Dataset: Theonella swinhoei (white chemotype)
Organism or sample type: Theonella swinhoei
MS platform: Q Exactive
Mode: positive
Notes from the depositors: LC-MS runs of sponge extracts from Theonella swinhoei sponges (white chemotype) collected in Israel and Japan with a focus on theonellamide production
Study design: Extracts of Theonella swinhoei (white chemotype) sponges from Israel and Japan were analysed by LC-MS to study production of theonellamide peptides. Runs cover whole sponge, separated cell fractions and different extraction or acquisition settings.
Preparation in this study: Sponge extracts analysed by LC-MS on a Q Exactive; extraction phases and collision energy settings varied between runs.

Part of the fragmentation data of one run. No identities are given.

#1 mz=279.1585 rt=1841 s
{57.0707,18; 90.9482,4; 95.0860,4; 118.9428,23; 136.9532,22; 149.0233,100; 150.0266,9; 160.9894,25; 176.9845,5; 179.0000,51}

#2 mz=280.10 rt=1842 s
{90.9482,3; 95.0860,4; 118.9428,13; 136.9532,16; 149.0233,100; 150.0266,10; 160.9894,40; 176.9846,4; 179.0000,84; 180.0024,6}

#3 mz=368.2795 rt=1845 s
{57.0707,24; 69.0707,18; 71.0863,25; 81.0706,27; 90.0556,100; 95.0861,30; 109.1016,28; 135.1170,20; 147.1169,22; 161.1326,17}

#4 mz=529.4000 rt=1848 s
{133.0863,3; 227.2005,90; 228.2039,100; 229.2063,13}

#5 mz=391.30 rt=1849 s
{89.0603,3; 149.0234,100; 150.0267,10; 167.0339,7; 195.0838,4; 196.0914,3; 225.0427,3; 227.2005,93; 228.2038,15; 355.0696,3}

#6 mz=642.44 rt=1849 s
{133.0859,4; 171.1379,2; 227.2003,23; 228.2038,4; 255.2315,100; 256.2348,18; 257.2374,2}

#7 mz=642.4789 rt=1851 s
{57.0706,2; 59.0500,4; 87.0447,2; 89.0603,20; 133.0859,6; 171.1379,3; 227.2005,22; 228.2039,4; 255.2317,100; 256.2351,19}

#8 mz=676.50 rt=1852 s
{147.1020,3; 157.1232,2; 175.1332,3; 227.2004,100; 228.2039,79; 229.2065,33; 230.2091,4}

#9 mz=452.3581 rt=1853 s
{57.0707,1; 59.0500,11; 71.0862,1; 87.0446,2; 89.0603,1; 103.0759,4; 227.2005,100; 228.2039,17; 229.2061,1}

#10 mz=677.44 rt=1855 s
{157.1227,5; 175.1331,11; 227.2000,24; 228.2032,20; 229.2057,9; 275.7458,2; 518.1091,3; 677.4432,100}

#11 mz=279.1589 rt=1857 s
{57.0707,20; 90.9482,5; 118.9428,42; 136.9532,28; 149.0233,100; 150.0266,10; 160.9895,40; 176.9846,5; 179.0001,79; 180.0024,5}

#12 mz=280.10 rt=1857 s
{118.9428,22; 136.9532,14; 149.0233,89; 150.0267,9; 160.9895,47; 176.9847,4; 177.0049,4; 179.0001,100; 180.0025,7; 197.0106,4}

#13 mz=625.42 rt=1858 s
{133.0860,3; 149.0235,1; 171.1377,1; 227.2004,19; 228.2039,3; 255.2316,100; 256.2348,18; 257.2377,1}

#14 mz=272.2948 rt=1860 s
{57.0707,36; 58.0660,9; 62.0608,62; 69.0706,4; 71.0863,34; 85.1018,21; 90.0555,13; 95.0860,5; 244.2632,7; 272.2944,100}

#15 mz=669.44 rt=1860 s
{171.1382,4; 225.0430,2; 227.2003,17; 228.2041,1; 255.2316,100; 256.2350,17; 283.2631,2; 285.0090,2; 359.0284,4; 360.0277,2}

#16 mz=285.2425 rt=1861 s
{57.0707,17; 69.0707,8; 71.0863,22; 83.0498,9; 101.0602,32; 111.0444,100; 111.1171,7; 129.0549,21; 129.0912,39; 157.0860,62}

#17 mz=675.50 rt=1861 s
{147.1014,2; 175.1331,3; 227.2005,100; 228.2038,67; 228.2275,1; 229.2065,9}

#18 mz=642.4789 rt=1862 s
{59.0500,4; 87.0446,3; 89.0603,19; 103.0758,3; 133.0861,6; 171.1379,2; 227.2004,17; 228.2040,3; 255.2317,100; 256.2350,18}

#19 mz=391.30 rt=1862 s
{89.0602,3; 149.0233,100; 150.0266,9; 167.0338,6; 195.0839,3; 223.0636,3; 225.0428,3; 227.2003,75; 228.2038,13; 355.0691,3}

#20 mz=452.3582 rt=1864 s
{57.0706,1; 59.0500,12; 71.0863,1; 87.0446,2; 89.0603,1; 95.0861,1; 103.0759,4; 227.2004,100; 228.2038,17; 229.2064,2}

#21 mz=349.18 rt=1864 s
{87.0447,6; 89.0603,4; 98.9846,7; 143.0526,6; 176.9893,2; 185.0631,100; 186.0662,11; 187.0577,4; 227.2004,65; 228.2039,10}

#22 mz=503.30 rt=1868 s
{117.0913,6; 121.0647,4; 124.9999,27; 130.1591,4; 133.0859,14; 169.0259,12; 191.1795,4; 227.2007,5; 421.1327,6; 501.3395,100}

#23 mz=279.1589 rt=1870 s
{57.0707,19; 90.9482,5; 95.0860,5; 118.9428,41; 136.9532,28; 149.0233,100; 150.0266,10; 160.9895,36; 176.9846,5; 179.0001,76}

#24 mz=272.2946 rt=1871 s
{57.0707,54; 58.0659,27; 62.0608,56; 71.0863,52; 85.1017,27; 90.0555,15; 111.0444,27; 143.0703,17; 244.2632,24; 272.2943,100}

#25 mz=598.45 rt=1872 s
{87.0447,2; 89.0603,10; 117.0911,2; 133.0860,6; 171.1378,2; 227.2003,18; 228.2040,3; 255.2316,100; 256.2351,18; 257.2371,2}

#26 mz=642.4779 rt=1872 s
{57.0706,3; 59.0500,4; 87.0446,3; 89.0602,20; 95.0859,2; 133.0861,6; 171.1382,3; 227.2006,12; 255.2315,100; 256.2350,19}

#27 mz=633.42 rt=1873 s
{133.0859,11; 165.0910,3; 177.1120,3; 227.2003,35; 228.2037,39; 229.2063,20; 230.2089,7; 247.2054,9; 291.2311,8; 633.4175,100}

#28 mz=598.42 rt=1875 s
{133.0859,3; 171.1373,1; 227.2004,14; 228.2039,3; 255.2316,100; 256.2348,19; 257.2370,2}

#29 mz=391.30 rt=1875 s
{149.0233,100; 150.0267,9; 167.0339,7; 223.0635,4; 225.0425,5; 227.2004,74; 228.2038,11; 285.0097,3; 299.0616,3; 355.0695,3}

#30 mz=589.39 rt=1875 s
{133.0860,11; 157.0859,7; 165.0910,4; 227.2004,27; 228.2039,30; 229.2065,18; 230.2091,6; 247.2055,8; 291.2314,9; 589.3920,100}

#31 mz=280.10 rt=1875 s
{95.0860,3; 118.9428,21; 136.9532,14; 149.0233,88; 150.0266,10; 160.9894,45; 176.9845,5; 177.0048,4; 179.0000,100; 180.0024,7}

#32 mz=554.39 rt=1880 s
{121.1014,2; 133.0860,5; 149.1329,2; 171.1378,3; 219.2106,3; 227.2004,74; 228.2039,13; 255.2316,100; 256.2350,20; 257.2440,2}

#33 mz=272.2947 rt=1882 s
{57.0707,65; 58.0659,30; 62.0608,58; 69.0706,21; 71.0862,60; 85.1017,39; 95.0860,23; 111.0443,23; 244.2631,41; 272.2942,100}

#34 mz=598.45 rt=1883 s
{87.0446,3; 89.0602,11; 103.0757,4; 117.0913,2; 133.0861,5; 225.1847,2; 227.2004,15; 241.1801,3; 255.2316,100; 256.2349,19}

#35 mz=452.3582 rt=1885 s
{57.0707,1; 59.0500,10; 71.0862,1; 87.0446,1; 89.0602,1; 95.0861,1; 103.0758,4; 227.2004,100; 228.2038,17; 229.2066,1}

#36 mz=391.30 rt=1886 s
{89.0603,3; 149.0233,89; 150.0266,9; 167.0338,6; 167.0551,4; 223.0635,7; 225.0425,9; 227.2003,100; 228.2036,17; 299.0613,7}

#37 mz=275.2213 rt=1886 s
{57.0707,100; 67.0549,14; 71.0863,69; 81.0705,23; 83.0861,19; 85.1017,50; 95.0860,58; 97.1016,12; 105.0339,15; 109.1015,36}

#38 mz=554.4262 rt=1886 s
{57.0707,4; 69.0706,2; 71.0862,4; 85.1018,3; 89.0603,12; 133.0860,4; 227.2004,26; 228.2039,4; 255.2316,100; 256.2349,18}

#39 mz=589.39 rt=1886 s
{133.0859,4; 157.0859,2; 165.0909,1; 227.2004,16; 228.2038,21; 229.2066,12; 230.2091,4; 247.2053,2; 291.2320,3; 589.3919,100}

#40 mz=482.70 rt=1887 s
{103.0760,2; 104.1074,7; 115.0755,2; 117.0912,4; 133.0859,4; 184.0733,15; 227.2003,100; 228.2037,36; 229.2060,5; 425.1377,2}

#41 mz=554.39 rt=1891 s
{133.0861,3; 227.2005,15; 228.2042,2; 255.2317,100; 256.2350,20; 257.2378,2}

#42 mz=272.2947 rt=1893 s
{57.0707,54; 58.0660,31; 62.0608,69; 69.0706,16; 71.0863,49; 81.0705,15; 85.1018,31; 95.0861,17; 244.2633,29; 272.2944,100}

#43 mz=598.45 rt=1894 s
{87.0447,2; 89.0603,11; 115.0757,1; 117.0913,3; 133.0861,6; 171.1381,3; 227.2006,7; 255.2317,100; 256.2351,18; 257.2380,1}

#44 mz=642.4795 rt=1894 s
{59.0500,3; 87.0447,3; 89.0603,23; 95.0861,3; 113.0600,3; 133.0860,7; 171.1380,6; 227.2005,7; 255.2317,100; 256.2351,17}

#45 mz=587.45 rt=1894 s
{147.1014,2; 227.2005,100; 228.2038,80; 229.2064,10; 230.2096,1}

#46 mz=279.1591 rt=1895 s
{57.0707,19; 90.9482,5; 118.9428,37; 136.9532,27; 149.0233,100; 150.0266,9; 160.9894,33; 176.9846,5; 179.0001,72; 180.0024,5}

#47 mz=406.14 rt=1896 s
{149.0234,4; 149.0446,4; 167.0553,11; 223.0635,32; 224.0640,6; 225.0424,13; 227.2002,100; 299.0612,19; 300.0618,6; 301.0586,3}

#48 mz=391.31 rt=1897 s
{149.0233,100; 150.0266,10; 167.0340,7; 167.0552,10; 223.0634,21; 225.0424,22; 227.2003,100; 228.2038,16; 299.0613,19; 300.0613,9}

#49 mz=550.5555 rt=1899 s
{57.0707,98; 69.0707,90; 71.0863,84; 81.0705,58; 83.0861,97; 85.1018,54; 95.0861,69; 97.1017,100; 119.0858,50; 135.1169,54}

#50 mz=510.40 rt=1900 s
{109.1016,4; 115.0757,3; 117.0913,6; 133.0860,7; 135.1168,4; 184.0733,13; 227.2004,100; 228.2038,16; 255.2316,73; 256.2350,13}

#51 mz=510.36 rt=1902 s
{109.1016,4; 115.0757,3; 117.0913,4; 133.0861,6; 135.1169,3; 184.0734,14; 227.2005,95; 228.2038,15; 255.2317,100; 256.2350,19}

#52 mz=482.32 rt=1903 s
{103.0758,4; 104.1074,26; 109.1015,3; 184.0732,57; 185.0768,4; 227.2004,100; 228.2037,100; 229.2061,12; 299.0619,3; 464.3138,3}

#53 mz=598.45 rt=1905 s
{87.0447,4; 89.0603,11; 115.0757,2; 117.0913,4; 133.0859,6; 171.1379,4; 227.2003,8; 255.2316,100; 256.2349,19; 257.2374,2}

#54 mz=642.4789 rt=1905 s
{57.0707,3; 59.0499,4; 81.0705,3; 89.0603,22; 95.0861,3; 133.0860,6; 171.1378,7; 227.2003,6; 255.2316,100; 256.2349,20}

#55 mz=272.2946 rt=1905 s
{57.0707,53; 58.0660,39; 62.0608,100; 69.0706,12; 71.0863,45; 72.0451,10; 81.0704,10; 85.1018,30; 244.2633,21; 272.2943,75}

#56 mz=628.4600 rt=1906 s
{87.0447,2; 89.0603,3; 103.0758,11; 117.0912,3; 133.0862,2; 147.1014,2; 227.2005,100; 228.2038,17; 255.2318,2; 256.2350,2}

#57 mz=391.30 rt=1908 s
{149.0233,100; 150.0267,9; 167.0340,6; 167.0550,4; 223.0634,8; 225.0428,9; 227.2004,83; 228.2038,14; 299.0614,8; 355.0692,5}

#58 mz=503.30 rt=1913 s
{117.0914,8; 121.0650,24; 125.0000,31; 133.0860,38; 165.0912,17; 169.0260,16; 177.1121,8; 247.2054,13; 291.2316,13; 501.3394,100}

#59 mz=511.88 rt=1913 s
{87.0446,3; 89.0602,8; 104.1074,4; 133.0860,3; 184.0733,6; 227.2004,16; 228.2039,3; 255.2316,100; 256.2349,22; 257.2371,2}

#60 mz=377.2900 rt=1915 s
{57.0707,5; 71.0862,4; 89.0603,7; 95.0861,3; 129.0184,12; 185.0806,5; 227.2003,100; 228.2038,16; 284.2947,3; 296.9348,4}
